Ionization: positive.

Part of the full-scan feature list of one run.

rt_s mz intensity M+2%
591 196.000 6.1e0 -
591 145.930 1.9e1 -
592 139.992 2.6e1 -
592 187.967 6.7e0 -
592 101.014 5.1e0 -
592 127.967 5.1e0 -
592 293.218 6.1e0 -
592 163.987 3.0e0 -
594 110.019 3.7e1 -
594 129.122 4.1e0 -
594 149.025 6.1e0 -
595 184.983 2.2e1 -
595 112.958 1.4e1 -
595 111.126 3.0e0 -
595 102.506 3.0e0 -
595 463.756 2.0e0 -
596 154.995 2.0e1 -
596 438.186 2.0e0 -
596 139.989 2.6e1 -
596 153.988 7.9e0 -
596 147.963 4.1e0 -
596 100.964 4.1e0 -
596 114.014 3.0e0 -
597 115.967 2.3e1 -
597 159.971 1.5e1 -
597 117.961 9.1e0 -
597 114.079 4.1e0 -
598 101.074 5.1e0 -
598 126.957 5.1e0 -
598 102.011 4.1e0 -
598 176.983 5.7e0 -
598 119.090 3.0e0 -
598 103.963 3.0e0 -
599 112.518 1.5e1 -
599 100.014 1.1e1 -
599 101.509 6.1e0 -
599 117.938 5.5e0 -
600 156.984 1.0e1 -
601 446.257 1.3e1 -
601 115.962 1.7e1 -
601 171.996 1.4e1 -
602 140.998 1.2e1 -
602 360.310 1.1e1 -
602 125.965 5.1e0 -
602 148.967 4.1e0 -
602 487.230 2.5e0 -
603 101.016 6.1e0 -
603 109.520 5.1e0 -
605 111.984 2.5e1 -
605 130.010 1.0e1 -
605 350.248 3.0e0 -
605 129.130 2.0e0 -
606 149.960 5.1e0 -
606 113.019 1.1e1 -
606 208.942 3.0e0 -
607 143.961 2.4e1 -
607 415.216 2.1e1 -
607 253.191 3.0e0 -
607 100.088 2.0e0 -
607 139.988 2.9e1 -
607 124.956 4.1e0 -
608 114.975 9.1e0 -
608 101.505 7.1e0 -
608 127.971 4.1e0 -
608 116.961 3.0e0 -
608 111.521 2.4e1 -
609 135.112 1.3e1 -
609 367.653 1.1e1 -
610 705.329 6.3e0 -
610 110.520 6.1e0 -
610 337.240 2.5e1 -
610 158.000 1.4e1 -
610 261.233 1.3e1 -
610 367.645 7.1e0 -
610 121.105 4.1e0 -
611 100.009 8.8e0 -
611 497.315 2.9e1 -
611 415.215 2.0e1 -
611 169.980 2.0e1 -
611 695.410 1.4e1 -
611 101.013 6.1e0 -
611 704.338 5.1e0 -
611 114.021 3.0e0 -
611 316.099 2.0e0 -
612 730.283 3.9e1 -
612 135.117 2.1e1 -
612 165.986 1.1e1 -
612 116.976 3.0e0 -
612 694.395 3.1e1 -
613 140.997 1.7e1 -
613 102.511 4.1e0 -
613 111.116 5.1e0 -
613 369.201 3.0e0 -
613 502.268 3.0e0 -
613 187.989 2.0e0 -
614 367.143 2.7e1 -
614 191.184 1.4e1 -
614 184.987 2.5e1 -
614 731.285 1.9e1 -
614 167.992 4.1e0 -
615 699.360 2.7e1 -
615 337.233 1.7e1 -
615 101.071 1.0e1 -
615 404.354 9.1e0 -
615 111.981 1.9e1 -
615 121.113 3.0e0 -
616 183.966 4.1e0 -
616 149.020 3.3e0 -
616 115.966 2.1e1 -
616 169.981 1.7e1 -
616 156.964 1.3e1 -
616 779.288 3.0e0 -
616 437.217 3.0e0 -
617 694.403 2.8e1 -
617 241.888 2.3e1 -
618 659.355 2.0e1 -
618 368.148 1.3e1 -
618 112.109 3.0e0 -
618 243.198 2.0e0 -
618 213.894 6.1e0 -
619 337.239 1.9e1 -
619 158.004 1.7e1 -
619 153.982 7.1e0 -
619 112.519 1.1e1 -
619 242.880 7.1e0 -
619 204.967 6.1e0 -
619 153.020 3.0e0 -
620 112.965 1.8e1 -
620 112.514 1.1e1 -
620 102.128 7.1e0 -
621 519.322 3.0e1 -
621 139.989 3.5e1 -
622 169.984 1.1e1 -
622 700.370 8.1e0 -
622 477.270 7.1e0 -
622 341.279 6.1e0 -
622 101.007 5.1e0 -
622 241.884 2.2e1 -
622 145.928 1.1e1 -
622 240.108 6.1e0 -
622 102.037 5.1e0 -
623 154.992 2.7e1 -
623 113.017 1.5e1 -
623 112.516 1.3e1 -
623 100.012 7.1e0 -
624 169.979 1.5e1 -
625 154.988 2.3e1 -
625 366.143 1.9e1 -
625 335.255 1.8e1 -
625 303.884 1.1e1 -
625 160.976 3.0e0 -
625 236.950 3.0e0 -
626 624.155 3.0e0 -
626 102.507 2.0e0 -
626 731.282 3.7e1 -
626 111.121 5.1e0 -
626 109.022 3.0e0 -
627 415.200 6.1e0 -
627 140.996 1.4e1 -
627 336.266 1.1e1 -
627 110.520 8.1e0 -
627 101.507 6.1e0 -
627 452.238 4.1e0 -
628 145.960 1.3e1 -
628 261.221 2.5e1 -
628 159.966 1.4e1 -
628 516.318 6.1e0 -
628 242.896 5.1e0 -
629 700.345 1.9e1 -
629 112.518 1.3e1 -
629 102.033 6.2e0 -
629 367.148 3.8e1 -
629 704.343 6.1e0 -
630 335.265 3.1e1 -
630 700.365 1.9e1 -
630 165.987 1.2e1 -
630 124.954 7.1e0 -
630 101.507 6.1e0 -
630 151.098 4.1e0 -
630 102.513 2.0e0 -
631 112.964 1.3e1 -
631 114.964 8.1e0 -
631 708.415 6.2e0 -
631 127.969 6.1e0 -
631 169.984 1.2e1 -
631 569.250 1.0e1 -
632 575.247 7.1e0 -
632 101.069 6.2e0 -
633 115.965 2.3e1 -
633 147.967 6.7e0 -
633 309.215 4.1e0 -
633 129.958 3.1e0 -
634 354.277 3.4e1 -
634 113.016 1.3e1 -
634 153.985 8.1e0 -
634 140.992 1.5e1 -
634 146.977 3.0e0 -
635 128.952 3.9e1 -
635 110.017 3.0e1 -
635 515.339 1.0e1 -
635 618.262 4.1e0 -
635 258.891 1.0e1 -
636 114.021 3.0e0 -
636 157.088 2.0e0 -
636 732.276 7.2e0 -
636 570.253 5.1e0 -
637 129.948 5.1e0 -
637 117.936 3.5e0 -
637 660.359 3.0e0 -
637 102.006 5.1e0 -
637 111.111 3.0e0 -
638 169.978 1.5e1 -
638 677.387 7.1e0 -
638 144.982 9.3e0 -
639 140.998 1.7e1 -
639 261.218 1.0e1 -
639 101.009 8.1e0 -
639 696.405 5.1e0 -
639 112.518 1.7e1 -
639 161.977 3.0e0 -
640 154.988 2.6e1 -
640 112.522 1.7e1 -
640 101.514 6.1e0 -
640 275.187 4.1e0 -
641 110.518 6.0e0 -
642 184.990 2.4e1 -
642 286.614 5.1e0 -
642 109.521 4.1e0 -
642 110.019 3.4e1 -
643 694.389 2.8e1 -
643 112.965 1.4e1 -
643 114.017 5.1e0 -
644 139.989 3.7e1 -
644 113.013 1.8e1 -
644 117.965 1.0e1 -
644 145.947 1.0e1 -
644 492.266 9.1e0 -
644 101.508 7.1e0 -
645 730.275 3.0e1 -
645 731.289 2.2e1 -
645 699.355 2.2e1 -
645 130.008 1.0e1 -
645 167.987 5.1e0 -
645 103.963 3.0e0 -
645 101.960 2.0e0 -
646 128.955 3.7e1 -
646 178.994 4.1e0 -
646 184.986 2.5e1 -
647 677.364 6.1e0 -
647 102.087 4.1e0 -
647 391.819 2.0e0 -
647 139.987 3.1e1 -
647 125.972 7.1e0 -
648 577.274 1.4e1 -
648 100.011 7.6e0 -
648 694.411 3.1e1 -
648 138.971 5.2e0 -
648 313.908 4.6e0 -
649 270.886 6.1e0 -
649 102.508 5.1e0 -
649 100.956 2.0e0 -
649 575.214 2.0e0 -
650 139.992 3.6e1 -
650 140.997 2.0e1 -
650 165.986 1.1e1 -
650 708.397 3.0e0 -
650 278.221 1.9e1 -
651 130.963 3.3e1 -
651 184.983 2.6e1 -
651 114.972 1.0e1 -
651 154.964 9.9e0 -
651 124.963 7.1e0 -
651 476.281 3.9e1 -
651 348.135 6.1e0 -
652 143.962 3.6e1 -
652 112.960 1.2e1 -
652 144.992 8.2e0 -
652 109.018 3.0e0 -
653 165.982 8.8e0 -
653 131.968 3.0e0 -
653 100.509 3.1e1 -
653 213.886 6.1e0 -
654 117.966 7.2e0 -
654 110.517 4.1e0 -
655 101.078 1.1e1 -
655 130.010 7.1e0 -
656 130.002 6.5e0 -
656 139.988 3.9e1 -
656 505.256 2.2e1 -
656 334.242 1.4e1 -
656 243.885 1.1e1 -
656 140.956 8.3e0 -
656 282.900 4.1e0 -
657 184.984 2.5e1 -
657 156.969 1.2e1 -
657 259.213 5.1e0 -
657 112.518 1.8e1 -
657 101.070 5.9e0 -
658 241.889 2.1e1 -
658 176.971 6.1e0 -
658 137.983 5.1e0 -
658 159.972 1.4e1 -
658 199.987 5.1e0 -
658 102.007 5.1e0 -
659 108.513 2.0e0 -
659 109.020 2.0e0 -
659 100.011 1.1e1 -
659 101.510 8.1e0 -
660 121.091 2.0e0 -
660 111.984 1.5e1 -
660 431.795 2.0e0 -
661 143.961 3.1e1 -
661 114.970 8.9e0 -
661 113.518 3.0e0 -
661 153.124 2.1e0 -
662 114.022 3.0e0 -
662 128.952 3.9e1 -
662 156.998 7.1e0 -
662 126.963 6.1e0 -
663 505.256 1.9e1 -
663 169.978 1.1e1 -
663 494.291 4.1e0 -
663 147.939 3.0e0 -
663 140.998 1.4e1 -
663 102.089 5.1e0 -
664 158.008 1.3e1 -
664 126.957 6.1e0 -
664 117.962 1.1e1 -
664 353.257 6.1e0 -
665 113.016 1.8e1 -
665 101.509 7.1e0 -
665 178.992 6.1e0 -
666 140.993 2.3e1 -
666 182.973 2.2e1 -
666 479.291 2.1e1 -
666 142.991 9.1e0 -
666 102.126 6.1e0 -
666 153.991 9.9e0 -
667 579.286 3.6e1 -
667 596.328 6.1e0 -
667 139.987 3.8e1 -
667 115.967 2.3e1 -
668 597.323 4.1e0 -
668 270.885 4.1e0 -
669 111.521 3.3e1 -
669 635.197 1.3e1 -
669 171.991 6.1e0 -
669 146.976 5.1e0 -
669 158.006 1.2e1 -
669 151.984 4.1e0 -
670 184.987 3.0e1 -
670 147.979 4.1e0 -
670 130.969 3.2e1 -
670 156.987 1.1e1 -
671 183.982 4.1e0 -
672 159.971 9.5e0 -
672 165.982 1.6e1 -
672 110.518 5.1e0 -
672 115.126 2.0e0 -
673 182.183 4.9e0 -
674 632.195 9.1e0 -
674 151.990 3.0e0 -
675 353.269 3.1e1 -
675 353.276 3.5e1 -
675 489.247 7.1e0 -
675 145.922 5.5e0 -
675 100.078 3.0e0 -
676 469.237 3.2e1 -
677 113.014 1.4e1 -
677 577.192 4.1e0 -
677 495.157 3.0e0 -
677 112.520 1.8e1 -
677 527.240 1.2e1 -
677 187.965 6.7e0 -
677 102.134 5.8e0 -
677 149.962 5.3e0 -
677 430.791 2.0e0 -
678 142.993 8.9e0 -
678 306.892 5.9e0 -
678 479.301 4.1e1 -
678 470.230 1.3e1 -
678 114.012 5.1e0 -
678 110.525 4.1e0 -
679 116.968 6.1e0 -
679 243.212 3.0e0 -
679 635.204 1.2e1 -
679 182.193 5.1e0 -
680 143.964 2.5e1 -
680 101.073 1.2e1 -
680 313.906 7.1e0 -
680 169.979 1.2e1 -
681 115.967 2.4e1 -
681 632.186 1.6e1 -
681 156.964 8.0e0 -
681 130.966 2.8e1 -
681 141.000 1.8e1 -
681 288.627 5.1e0 -
682 236.928 4.1e0 -
682 143.960 2.9e1 -
682 128.030 4.1e0 -
